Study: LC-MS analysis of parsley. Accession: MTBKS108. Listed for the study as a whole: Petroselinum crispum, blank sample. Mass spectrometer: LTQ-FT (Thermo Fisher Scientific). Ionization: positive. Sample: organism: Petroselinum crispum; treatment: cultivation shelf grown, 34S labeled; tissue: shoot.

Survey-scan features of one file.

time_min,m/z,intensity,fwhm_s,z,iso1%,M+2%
11.55,542.7322,1.7e6,16,1,5,49
11.55,458.7706,1.4e6,16,1,3,41
11.55,374.8091,1.1e6,18,1,2,35
11.55,626.6940,9.9e5,14,1,4,58
11.55,710.6561,6.8e5,14,1,9,65
11.55,794.6182,4.5e5,14,1,8,78
11.55,878.5811,3.2e5,12,1,8,70
11.55,546.7296,1.5e5,14,1,4,5
11.66,302.9885,1.6e5,11,1,3,9
11.77,381.0793,5.0e5,13,1,8,4
11.84,489.1923,2.4e5,11,1,13,2
11.95,490.1751,6.1e5,20,1,14,-
11.95,418.1551,1.5e5,10,1,13,2
12.02,652.2264,6.5e5,12,1,19,4
12.05,492.1909,5.9e5,26,1,14,2
12.15,330.1390,1.5e5,12,1,10,-
12.25,520.1861,1.5e5,12,1,16,7
12.28,365.1646,6.2e5,14,1,11,2
12.28,522.2022,2.7e5,26,1,16,3
12.28,455.1154,2.2e5,14,1,13,5
12.28,221.0421,2.1e5,14,1,5,7
12.32,413.1050,2.0e5,10,1,11,7
12.35,183.0862,4.5e5,14,1,5,1
12.39,383.0944,6.9e5,22,1,9,5
12.39,221.0423,2.1e5,12,1,5,7
12.39,345.1389,1.5e5,26,-,-,-
12.42,183.0864,3.5e5,12,-,-,-
12.42,887.2628,2.1e5,16,1,23,7
12.46,652.2282,3.9e5,16,1,19,-
12.46,183.0864,2.8e5,12,-,-,-
12.46,525.2022,2.5e5,14,1,16,2
12.46,507.1919,1.7e5,14,1,13,3
12.49,543.1309,2.0e6,16,1,18,5
12.49,325.1126,8.7e5,14,-,-,-
12.49,685.2387,3.3e5,12,1,20,2
12.49,667.2282,2.7e5,12,1,17,-
12.49,885.2472,2.2e5,14,1,24,-
12.49,705.1844,1.6e5,12,1,17,3
12.49,649.2183,1.5e5,12,1,16,4
12.52,1047.2995,3.7e5,14,1,30,11
